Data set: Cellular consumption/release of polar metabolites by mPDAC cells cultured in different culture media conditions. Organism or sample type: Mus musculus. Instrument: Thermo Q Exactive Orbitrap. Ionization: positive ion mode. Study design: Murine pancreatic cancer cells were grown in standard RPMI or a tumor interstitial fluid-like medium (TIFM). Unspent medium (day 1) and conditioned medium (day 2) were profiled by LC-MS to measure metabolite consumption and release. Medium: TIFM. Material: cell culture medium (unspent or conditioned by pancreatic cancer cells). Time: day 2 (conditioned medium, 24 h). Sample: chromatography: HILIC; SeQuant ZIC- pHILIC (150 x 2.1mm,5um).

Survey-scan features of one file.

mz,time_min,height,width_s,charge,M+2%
256.782,5.16,1.3e5,14,-,-
192.272,5.16,1.3e5,17,-,-
232.648,5.16,1.2e5,13,-,-
250.888,5.16,1.1e5,18,-,-
287.221,5.16,1.1e5,13,-,-
88.782,5.16,1.1e5,7,-,-
130.864,5.16,1.1e5,10,-,-
264.963,5.16,1.0e5,15,-,-
89.217,5.16,1.0e5,8,-,-
99.431,5.16,9.4e4,10,-,-
82.647,5.16,9.4e4,17,-,-
98.953,5.16,8.6e4,11,-,-
97.533,5.16,8.5e4,31,-,-
84.881,5.16,8.5e4,15,-,-
74.213,5.16,8.4e4,26,-,-
167.189,5.16,8.2e4,12,-,-
118.082,5.18,7.8e5,14,-,-
228.173,5.18,6.1e5,15,-,-
227.116,5.18,4.1e5,11,-,-
184.097,5.18,2.9e5,20,-,-
91.113,5.18,2.8e5,46,-,-
528.272,5.18,2.1e5,13,-,-
208.128,5.18,1.8e5,17,-,-
251.130,5.18,1.4e5,23,-,-
753.793,5.18,1.4e5,13,-,-
384.584,5.18,1.3e5,14,-,-
129.103,5.18,1.3e5,14,-,-
168.776,5.18,1.3e5,14,-,-
355.218,5.18,1.3e5,20,-,-
526.433,5.18,1.3e5,42,-,-
437.017,5.18,1.2e5,13,-,-
172.097,5.18,1.2e5,38,-,-
499.387,5.18,1.2e5,18,-,-
173.115,5.18,1.0e5,18,-,-
188.440,5.18,9.9e4,6,-,-
74.205,5.18,9.4e4,6,-,-
312.403,5.18,8.9e4,6,-,-
85.204,5.18,7.9e4,20,-,-
75.805,5.18,6.5e4,14,-,-
117.081,5.20,6.8e5,14,-,-
117.081,5.20,5.6e5,13,-,-
336.196,5.20,2.4e5,12,-,-
158.030,5.20,1.8e5,13,-,-
290.270,5.20,1.7e5,20,-,-
151.097,5.20,1.3e5,12,-,-
94.785,5.20,1.1e5,17,-,-
212.150,5.20,8.9e4,10,-,-
113.241,5.20,8.9e4,16,-,-
93.019,5.20,8.4e4,26,-,-
79.029,5.22,3.2e5,207,-,-
218.176,5.22,3.0e5,21,-,-
334.181,5.22,1.8e5,13,-,-
177.069,5.22,1.5e5,17,-,-
211.138,5.22,1.2e5,13,-,-
117.098,5.24,3.3e5,8,-,-
117.073,5.24,2.8e5,17,-,-
340.349,5.24,9.2e4,31,-,-
242.101,5.26,7.7e5,25,-,-
112.087,5.26,8.9e4,35,-,-
231.125,5.26,8.4e4,8,-,-
246.244,5.26,8.1e4,13,-,-
411.562,5.26,7.2e4,10,-,-
114.058,5.28,3.6e5,19,-,-
117.090,5.28,3.0e5,17,-,-
358.155,5.28,1.7e5,13,-,-
353.202,5.28,1.5e5,20,-,-
127.123,5.28,1.5e5,11,-,-
154.045,5.28,1.1e5,85,-,-
228.099,5.28,9.5e4,16,-,-
209.154,5.28,7.8e4,7,-,-
187.108,5.28,6.6e4,25,-,-
366.153,5.30,1.9e5,12,-,-
135.123,5.30,1.2e5,10,-,-
328.174,5.30,9.9e4,6,-,-
192.160,5.30,6.9e4,11,-,-
115.087,5.32,8.4e4,25,-,-
201.088,5.32,8.3e4,13,-,-
325.155,5.34,3.0e5,26,-,-
115.123,5.34,1.1e5,27,-,-
213.160,5.34,1.0e5,26,-,-
798.694,5.34,9.4e4,8,-,-
253.094,5.34,8.6e4,17,-,-
281.169,5.34,6.7e4,23,-,-
166.078,5.36,7.9e5,16,-,-
245.096,5.36,7.1e5,16,1,-
198.088,5.36,4.5e5,18,-,-
226.181,5.36,1.5e5,133,-,-
238.200,5.36,8.3e4,24,-,-
227.085,5.38,1.6e5,12,-,-
120.076,5.38,1.4e5,17,-,-
132.102,5.38,1.2e5,27,-,-
354.337,5.38,1.1e5,36,-,-
184.108,5.38,8.4e4,11,-,-
125.091,5.38,6.8e4,19,-,-
163.076,5.38,6.4e4,7,-,-
260.801,5.38,6.2e4,14,-,-
401.248,5.38,5.4e4,20,-,-
251.136,5.40,3.2e5,12,-,-
153.142,5.40,2.8e5,13,-,-
158.118,5.40,1.9e5,19,-,-
166.100,5.40,1.9e5,14,-,-
166.060,5.40,1.8e5,13,-,-
440.386,5.40,1.8e5,26,-,-
77.039,5.40,1.5e5,6,-,-
238.181,5.40,1.5e5,50,-,-
824.701,5.40,1.4e5,20,-,-
306.182,5.40,1.3e5,33,-,-
158.097,5.40,1.0e5,24,-,-
90.055,5.40,8.6e4,29,-,-
135.115,5.40,6.2e4,11,-,-
130.864,5.40,5.9e4,13,-,-
131.091,5.42,3.7e5,14,-,-
410.175,5.42,2.4e5,12,1,-
315.159,5.42,1.9e5,14,-,-
191.103,5.42,1.6e5,14,-,-
212.085,5.42,1.4e5,17,-,-
171.077,5.42,1.2e5,16,-,-
240.171,5.42,1.1e5,31,-,-
523.468,5.42,1.1e5,17,-,-
174.076,5.42,1.1e5,19,-,-
504.425,5.42,1.0e5,20,-,-
213.094,5.42,8.3e4,20,-,-
206.235,5.42,6.7e4,8,-,-
148.076,5.42,6.7e4,14,-,-
320.606,5.42,5.9e4,6,-,-
366.374,5.42,5.9e4,11,-,-
107.608,5.42,5.8e4,19,-,-
354.286,5.42,5.1e4,22,-,-
140.854,5.42,5.1e4,18,-,-
167.084,5.44,6.5e5,14,-,-
149.060,5.44,6.2e5,17,-,-
144.081,5.44,3.6e5,18,-,-
137.083,5.44,2.1e5,17,-,-
210.051,5.44,2.1e5,20,-,-
245.078,5.44,2.0e5,16,-,-
385.198,5.44,1.5e5,11,-,-
91.055,5.44,1.5e5,18,-,-
282.101,5.44,1.5e5,14,-,-
335.008,5.44,1.5e5,8,-,-
298.115,5.44,1.4e5,18,-,-
172.076,5.44,1.1e5,16,-,-
826.717,5.44,1.1e5,21,-,-
259.191,5.44,1.1e5,37,-,-
459.286,5.44,1.0e5,16,-,-
199.170,5.44,9.2e4,17,-,-
149.024,5.44,9.1e4,26,-,-
352.322,5.44,8.9e4,26,-,-
146.118,5.44,8.8e4,14,-,-
189.149,5.44,8.5e4,22,-,-
104.062,5.44,8.4e4,11,-,-
164.092,5.44,7.9e4,25,-,-
548.299,5.44,7.7e4,16,-,-
828.733,5.44,7.0e4,22,-,-
108.068,5.44,6.3e4,5,-,-
78.099,5.44,4.7e4,10,-,-
377.175,5.46,6.1e5,13,1,-
131.050,5.46,6.0e5,17,-,-
128.108,5.46,5.3e5,16,-,-
132.066,5.46,4.1e5,18,-,-
257.150,5.46,2.6e5,27,-,-
454.121,5.46,2.5e5,14,-,-
77.039,5.46,2.0e5,5,-,-
174.113,5.46,1.8e5,16,-,-
424.007,5.46,1.6e5,8,-,-
342.203,5.46,1.6e5,20,-,-
310.311,5.46,1.5e5,33,-,-
331.166,5.46,1.4e5,6,-,-
171.139,5.46,1.2e5,18,-,-
189.124,5.46,1.0e5,22,-,-
279.160,5.46,9.5e4,30,-,-
168.776,5.46,9.2e4,14,-,-
310.238,5.46,8.2e4,24,-,-
208.139,5.46,8.1e4,17,-,-
74.024,5.46,7.5e4,8,-,-
231.125,5.46,6.8e4,17,-,-
541.362,5.46,6.7e4,8,-,-
366.077,5.46,6.3e4,14,-,-
354.190,5.46,5.9e4,12,-,-
155.118,5.46,5.6e4,11,-,-
566.675,5.46,4.6e4,7,-,-
404.219,5.48,9.2e5,16,1,-
190.087,5.48,6.8e5,17,-,-
118.065,5.48,5.1e5,16,-,-
103.054,5.48,3.7e5,16,-,-
166.063,5.48,2.7e5,10,-,-
166.105,5.48,2.4e5,14,-,-
166.110,5.48,2.1e5,8,-,-
166.116,5.48,2.0e5,13,-,-
186.088,5.48,1.9e5,31,-,-
449.010,5.48,1.5e5,10,-,-
680.480,5.48,1.4e5,36,-,-
161.096,5.48,1.1e5,26,-,-
79.054,5.48,1.0e5,13,-,-
478.148,5.48,9.3e4,11,-,-
170.129,5.48,9.1e4,17,-,-
350.327,5.48,8.6e4,26,-,-
236.074,5.48,7.4e4,6,-,-
146.713,5.48,6.5e4,16,-,-
100.076,5.48,6.3e4,14,-,-
98.002,5.48,5.7e4,5,-,-
80.151,5.48,5.5e4,8,-,-
88.785,5.48,4.5e4,11,-,-
503.422,5.50,2.7e5,16,-,-
132.053,5.50,1.2e5,12,-,-
107.049,5.50,1.1e5,12,-,-
551.407,5.50,9.7e4,12,-,-
662.516,5.50,9.4e4,12,-,-
246.171,5.50,9.0e4,29,-,-
161.108,5.50,8.0e4,12,-,-
212.129,5.50,8.0e4,26,-,-
86.097,5.50,6.9e4,10,-,-
214.181,5.50,6.5e4,12,-,-
103.956,5.50,6.1e4,16,-,-
79.115,5.50,6.0e4,10,-,-
166.073,5.52,2.7e5,14,-,-
371.033,5.52,1.5e5,17,-,-
257.170,5.52,1.2e5,36,-,-
255.207,5.52,1.2e5,12,-,-
247.141,5.52,1.1e5,19,-,-
168.069,5.52,1.0e5,19,-,-
113.035,5.52,9.2e4,14,-,-
166.041,5.52,8.1e4,11,-,-
224.129,5.52,7.9e4,23,-,-
359.145,5.52,6.2e4,16,-,-
258.182,5.52,5.0e4,8,-,-
234.078,5.54,8.0e5,18,-,-
237.137,5.54,2.2e5,14,-,-
145.098,5.54,1.2e5,30,-,-
210.088,5.54,1.2e5,18,-,-
176.092,5.54,1.1e5,18,-,-
191.090,5.54,1.1e5,16,-,-
263.136,5.54,1.1e5,13,-,-
356.373,5.54,1.0e5,17,-,-
198.113,5.54,9.2e4,32,-,-
145.986,5.54,8.1e4,18,-,-
283.166,5.54,7.4e4,12,-,-
351.042,5.54,5.6e4,14,-,-
314.180,5.54,5.0e4,10,-,-
556.365,5.54,4.8e4,7,-,-
289.042,5.56,3.1e5,18,-,-
244.064,5.56,1.3e5,23,-,-
135.076,5.56,1.0e5,20,-,-
326.197,5.56,8.3e4,11,-,-
204.124,5.56,6.6e4,14,-,-
174.150,5.56,6.5e4,24,-,-
217.119,5.56,6.5e4,11,-,-
183.115,5.56,5.8e4,11,-,-
119.072,5.56,5.2e4,7,-,-
98.837,5.56,4.1e4,10,-,-
638.058,5.58,1.1e5,8,-,-
215.049,5.58,1.1e5,17,-,-
470.993,5.58,8.3e4,12,-,-
205.119,5.58,7.2e4,19,-,-
232.155,5.58,6.4e4,10,-,-
311.023,5.58,5.5e4,10,-,-
123.041,5.58,5.1e4,7,-,-
332.150,5.58,4.6e4,12,-,-
173.093,5.60,3.4e5,17,-,-
145.118,5.60,2.2e5,17,-,-
147.066,5.60,1.3e5,18,-,-
130.087,5.60,1.1e5,22,-,-
201.088,5.60,9.6e4,12,-,-
170.118,5.60,6.9e4,8,-,-
244.119,5.60,6.5e4,17,-,-
210.113,5.60,6.5e4,8,-,-
280.155,5.60,4.2e4,7,-,-
187.058,5.62,2.6e5,17,-,-
139.098,5.62,1.5e5,18,-,-
192.143,5.62,1.5e5,13,-,-
184.118,5.62,9.6e4,13,-,-
388.343,5.62,6.1e4,7,-,-
500.891,5.62,4.8e4,11,-,-
209.154,5.62,4.6e4,12,-,-
189.074,5.64,2.9e5,12,-,-
261.122,5.64,2.9e5,30,-,-
302.148,5.64,7.2e4,22,-,-
330.203,5.64,5.8e4,10,-,-
147.081,5.64,5.7e4,12,-,-
315.167,5.66,7.5e4,10,-,-
250.989,5.66,7.1e4,16,-,-
405.201,5.66,5.6e4,10,-,-
108.069,5.66,4.6e4,6,-,-
146.082,5.68,1.5e5,16,-,-
137.037,5.70,7.8e5,25,-,-
151.097,5.70,1.0e5,19,-,-
424.364,5.70,7.4e4,6,-,-
211.130,5.72,7.5e5,20,-,-
233.112,5.72,2.4e5,13,-,-
294.155,5.72,1.7e5,20,-,-
100.112,5.72,1.3e5,26,-,-
276.145,5.72,8.9e4,12,-,-
188.459,5.72,6.4e4,8,-,-
74.097,5.74,6.5e5,19,-,-
137.036,5.74,2.5e5,6,-,-
156.077,5.74,1.9e5,17,-,-
322.911,5.74,9.0e4,17,-,-
137.065,5.76,3.8e5,7,-,-
216.135,5.76,1.8e5,10,-,-
128.954,5.78,2.7e5,32,-,-
307.142,5.78,2.0e5,13,-,-
205.072,5.78,1.8e5,10,-,-
223.157,5.78,1.8e5,14,-,-
86.420,5.78,9.2e4,6,-,-
166.098,5.80,5.5e5,62,-,-
274.142,5.80,5.4e5,20,-,-
355.369,5.82,5.0e5,44,-,-
168.088,5.82,2.8e5,21,-,-
286.125,5.82,2.5e5,13,-,-
198.099,5.82,2.5e5,14,-,-
195.122,5.82,1.9e5,13,-,-
123.886,5.82,1.4e5,8,-,-
72.699,5.82,1.1e5,5,-,-
253.124,5.84,5.1e5,12,-,-
119.036,5.84,4.3e5,15,-,-
189.089,5.84,3.9e5,14,-,-
241.107,5.84,2.4e5,20,-,-
341.048,5.84,1.9e5,11,-,-
94.785,5.84,1.6e5,18,-,-
137.069,5.86,7.9e5,8,-,-
181.010,5.86,5.1e5,17,-,-
179.076,5.86,3.6e5,19,-,-
474.381,5.86,3.5e5,12,-,-
141.060,5.86,3.3e5,18,-,-
662.500,5.86,3.0e5,24,-,-
350.414,5.86,2.3e5,10,-,-
264.963,5.86,1.4e5,38,-,-
83.752,5.86,1.3e5,10,-,-
274.082,5.88,5.2e5,12,-,-
424.009,5.88,4.3e5,31,-,-
143.060,5.88,4.2e5,13,-,-
753.777,5.88,3.9e5,11,-,-
188.446,5.88,3.2e5,15,-,-
271.361,5.88,2.8e5,18,-,-
586.858,5.88,2.7e5,19,-,-
110.035,5.88,2.6e5,11,-,-
133.074,5.88,2.1e5,24,-,-
106.000,5.88,2.1e5,26,-,-
256.783,5.88,1.9e5,33,-,-
116.002,5.88,1.8e5,7,-,-
81.562,5.88,1.8e5,40,-,-
261.079,5.88,1.7e5,12,-,-
126.608,5.88,1.6e5,22,-,-
117.452,5.88,1.6e5,8,-,-
93.019,5.88,1.4e5,21,-,-
74.239,5.88,1.3e5,10,-,-
424.000,5.90,6.7e5,12,-,-
159.089,5.90,5.1e5,13,-,-
160.025,5.90,4.1e5,18,-,-
307.152,5.90,4.0e5,8,-,-
160.062,5.90,3.5e5,17,-,-
183.090,5.90,3.2e5,19,-,-
115.997,5.90,3.0e5,12,-,-
206.259,5.90,2.4e5,12,-,-
294.449,5.90,2.3e5,12,-,-
155.070,5.90,2.2e5,13,-,-
115.961,5.90,2.2e5,10,-,-
74.227,5.90,2.1e5,11,-,-
165.626,5.90,2.1e5,27,-,-
197.555,5.90,2.0e5,27,-,-
224.261,5.90,2.0e5,7,-,-
312.402,5.90,1.9e5,24,-,-
173.116,5.90,1.8e5,15,-,-
119.963,5.90,1.8e5,33,-,-
107.608,5.90,1.8e5,24,-,-
206.086,5.90,1.7e5,10,-,-
224.115,5.90,1.6e5,11,-,-
608.143,5.90,1.6e5,8,-,-
188.442,5.90,1.6e5,7,-,-
93.455,5.90,1.3e5,10,-,-
71.804,5.90,1.3e5,10,-,-
73.306,5.90,1.3e5,10,-,-
73.918,5.90,1.1e5,19,-,-
300.084,5.92,8.2e5,15,-,-
865.332,5.92,2.7e5,20,-,-
245.196,5.92,2.5e5,29,-,-
296.063,5.92,2.0e5,14,-,-
128.710,5.92,2.0e5,26,-,-
250.892,5.92,1.8e5,12,-,-
829.379,5.92,1.8e5,15,-,-
74.231,5.92,1.7e5,20,-,-
80.151,5.92,1.6e5,13,-,-
329.138,5.92,1.5e5,14,-,-
99.431,5.92,1.5e5,19,-,-
98.002,5.92,1.4e5,13,-,-
115.019,5.92,1.3e5,10,-,-
164.045,5.94,9.5e5,21,-,-
638.050,5.94,4.9e5,27,-,-
311.041,5.94,4.6e5,17,-,-
395.814,5.94,2.2e5,26,-,-
144.157,5.94,2.1e5,25,-,-
211.764,5.94,2.1e5,14,-,-
287.219,5.94,2.0e5,15,-,-
89.217,5.94,1.9e5,18,-,-
301.948,5.94,1.7e5,14,-,-
201.666,5.94,1.7e5,17,-,-
86.032,5.94,1.6e5,25,-,-
96.145,5.94,1.5e5,17,-,-
102.889,5.94,1.5e5,15,-,-
113.241,5.94,1.4e5,31,-,-
88.782,5.94,1.2e5,27,-,-
